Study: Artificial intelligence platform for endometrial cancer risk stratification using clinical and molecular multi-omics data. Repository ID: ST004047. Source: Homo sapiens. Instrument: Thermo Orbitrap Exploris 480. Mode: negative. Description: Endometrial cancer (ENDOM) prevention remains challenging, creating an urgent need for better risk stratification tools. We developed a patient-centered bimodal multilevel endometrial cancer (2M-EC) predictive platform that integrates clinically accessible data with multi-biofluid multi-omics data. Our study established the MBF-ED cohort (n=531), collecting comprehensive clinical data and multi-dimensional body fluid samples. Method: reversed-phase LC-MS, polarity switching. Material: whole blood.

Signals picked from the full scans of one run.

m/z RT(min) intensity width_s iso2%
457.353 8.74 5.8e6 4 -
532.371 8.74 1.0e6 13 -
242.176 8.74 9.3e5 3 -
511.341 8.74 6.9e5 12 -
543.341 8.75 4.7e6 4 10
504.310 8.75 4.5e6 5 -
589.447 8.75 3.7e6 4 -
526.352 8.75 3.3e6 3 -
485.383 8.75 2.1e6 3 -
413.306 8.75 1.5e6 3 -
355.228 8.75 1.4e6 3 -
516.322 8.75 1.3e6 3 -
627.482 8.75 1.1e6 3 -
323.259 8.75 8.8e5 5 -
333.280 8.75 8.2e5 4 -
547.364 8.75 7.5e5 13 -
424.315 8.75 5.8e5 13 -
447.311 8.76 6.3e6 7 -
571.336 8.76 6.2e6 4 -
89.024 8.76 4.6e6 7 -
269.248 8.76 4.5e6 3 -
760.548 8.76 2.6e6 3 -
732.554 8.76 2.2e6 3 -
544.317 8.76 1.2e6 4 -
403.321 8.76 1.2e6 6 -
231.212 8.76 1.1e6 3 -
455.220 8.76 1.1e6 4 -
333.205 8.76 1.1e6 3 -
557.361 8.76 9.8e5 3 -
497.384 8.76 6.5e5 5 -
501.246 8.76 5.9e5 3 -
345.280 8.77 6.5e6 11 -
564.367 8.77 3.8e6 4 -
236.096 8.77 6.8e5 17 -
295.228 8.78 6.2e6 4 -
490.330 8.78 4.9e6 3 -
534.267 8.78 2.5e6 4 -
625.467 8.78 1.8e6 13 -
373.275 8.78 1.2e6 5 -
270.215 8.78 7.6e5 9 -
766.538 8.78 6.2e5 7 -
383.280 8.78 6.1e5 14 -
115.076 8.79 6.9e6 25 -
257.212 8.79 3.6e6 5 -
403.285 8.79 3.0e6 5 -
257.227 8.79 2.6e6 3 -
447.384 8.79 2.5e6 4 -
421.369 8.79 2.4e6 6 -
528.354 8.79 1.5e6 9 -
187.098 8.79 1.3e6 4 -
621.436 8.79 9.2e5 15 -
429.301 8.79 8.5e5 9 -
447.348 8.79 7.5e5 7 -
526.382 8.79 5.7e5 17 -
133.924 8.79 5.7e5 11 -
321.174 8.80 4.8e6 4 -
527.395 8.80 4.7e6 5 -
520.342 8.80 2.2e6 6 -
539.373 8.80 1.7e6 3 -
337.238 8.80 1.7e6 3 -
542.338 8.80 1.3e6 3 -
768.554 8.80 1.2e6 12 -
334.206 8.80 1.1e6 4 -
305.197 8.80 9.7e5 12 -
808.585 8.80 9.6e5 3 -
555.425 8.80 9.6e5 3 -
483.312 8.80 7.7e5 13 -
241.217 8.80 6.4e5 16 -
288.619 8.80 6.4e5 17 -
367.285 8.82 3.7e6 12 -
552.367 8.82 2.6e6 4 -
594.377 8.82 1.8e6 3 -
403.264 8.82 9.9e5 3 -
408.284 8.82 8.9e5 3 -
580.385 8.82 7.1e5 7 -
413.290 8.82 6.0e5 5 -
493.299 8.83 3.0e6 6 -
842.590 8.83 2.8e6 9 -
230.563 8.83 2.7e6 25 -
569.273 8.83 2.4e6 5 -
513.358 8.83 1.0e6 12 -
529.354 8.83 9.6e5 19 -
367.195 8.83 9.5e5 3 -
242.176 8.83 8.9e5 3 -
447.295 8.83 8.8e5 3 -
385.296 8.83 6.1e5 3 -
425.327 8.84 4.9e6 5 -
748.528 8.84 3.9e6 19 -
215.165 8.84 2.2e6 4 -
525.379 8.84 1.8e6 21 -
336.254 8.84 1.6e6 3 -
187.134 8.84 9.0e5 11 -
477.358 8.84 8.6e5 9 -
493.382 8.84 6.5e5 6 -
466.293 8.85 4.1e6 4 -
112.986 8.85 2.1e6 28 -
413.327 8.85 1.8e6 4 -
495.369 8.85 1.4e6 14 -
301.289 8.85 1.2e6 5 -
442.304 8.85 1.0e6 9 -
455.337 8.86 6.4e6 4 -
784.585 8.86 4.5e6 3 -
224.563 8.86 4.2e6 23 -
362.195 8.86 3.5e6 3 -
161.914 8.86 2.9e6 4 -
798.565 8.86 2.1e6 4 -
413.306 8.86 2.0e6 5 -
471.369 8.86 1.7e6 4 -
345.204 8.86 1.5e6 5 -
1060.793 8.86 1.2e6 4 -
579.426 8.86 1.1e6 13 -
410.299 8.86 1.1e6 13 -
207.878 8.86 9.6e5 3 -
820.550 8.86 8.0e5 4 -
315.254 8.87 6.3e6 6 -
772.550 8.87 5.3e6 4 -
359.220 8.87 4.9e6 5 -
171.103 8.87 4.7e6 3 -
555.441 8.87 2.7e6 3 -
1034.779 8.87 2.7e6 4 -
136.892 8.87 1.9e6 5 -
183.012 8.87 1.7e6 7 -
263.628 8.87 1.7e6 11 -
623.452 8.87 1.5e6 18 -
276.979 8.87 1.5e6 3 -
339.253 8.87 1.5e6 11 -
255.125 8.87 1.5e6 7 -
328.162 8.87 1.2e6 21 -
405.337 8.87 1.1e6 15 -
156.895 8.87 1.0e6 7 -
323.169 8.87 8.9e5 11 -
379.285 8.88 4.4e6 14 -
560.283 8.88 3.2e6 5 -
441.301 8.88 2.5e6 11 -
279.163 8.88 2.4e6 5 -
555.273 8.88 2.4e6 3 -
459.311 8.88 2.1e6 5 -
239.075 8.88 1.8e6 6 -
225.059 8.88 1.7e6 28 -
455.374 8.88 1.5e6 5 -
157.123 8.88 1.1e6 15 -
396.145 8.88 9.0e5 4 -
73.029 8.88 7.4e5 23 -
114.934 8.88 6.8e5 17 -
635.379 8.89 6.3e6 4 -
552.273 8.89 6.2e6 4 -
409.296 8.89 5.7e6 6 -
544.267 8.89 2.9e6 4 -
347.259 8.89 2.6e6 3 -
666.059 8.89 2.0e6 8 -
519.369 8.89 1.5e6 7 -
565.447 8.89 1.4e6 7 -
464.315 8.90 4.3e6 4 -
834.531 8.90 3.3e6 4 -
360.222 8.90 1.9e6 7 -
101.061 8.90 1.6e6 37 -
434.237 8.90 1.5e6 3 -
393.337 8.90 1.3e6 9 -
1012.720 8.90 1.2e6 5 -
529.305 8.90 1.2e6 5 -
464.284 8.90 1.0e6 3 -
349.167 8.90 8.8e5 12 -
743.542 8.91 1.3e6 10 -
117.919 8.91 8.7e5 9 -
383.291 8.93 4.5e6 3 -
121.029 8.93 3.5e6 72 -
499.364 8.93 2.1e6 5 -
311.205 8.93 1.5e6 3 -
289.217 8.93 1.2e6 3 -
454.362 8.93 9.2e5 5 -
445.368 8.93 7.1e5 7 -
441.253 8.94 6.4e6 3 -
583.256 8.94 5.2e6 4 -
485.279 8.94 2.7e6 5 -
241.181 8.94 1.2e6 5 -
94.981 8.94 6.6e5 7 -
159.979 8.94 6.2e5 4 -
443.337 8.95 4.2e6 3 -
645.304 8.95 3.3e6 3 -
229.196 8.95 3.0e6 3 -
81.809 8.95 3.0e6 3 -
412.210 8.95 2.4e6 3 -
249.186 8.95 2.0e6 3 -
239.587 8.95 1.6e6 22 -
555.425 8.95 1.6e6 8 -
521.384 8.95 1.5e6 7 -
819.549 8.95 1.5e6 10 -
231.059 8.95 1.4e6 10 -
255.212 8.95 1.2e6 3 -
621.436 8.95 1.2e6 9 -
281.228 8.95 1.1e6 3 -
523.363 8.95 9.4e5 9 -
608.460 8.95 9.2e5 13 -
361.311 8.95 9.1e5 5 -
100.040 8.95 8.7e5 7 -
158.971 8.95 8.2e5 11 -
269.212 8.95 7.9e5 5 -
131.071 8.95 6.0e5 5 -
347.296 8.96 6.1e6 10 -
469.353 8.96 4.3e6 4 -
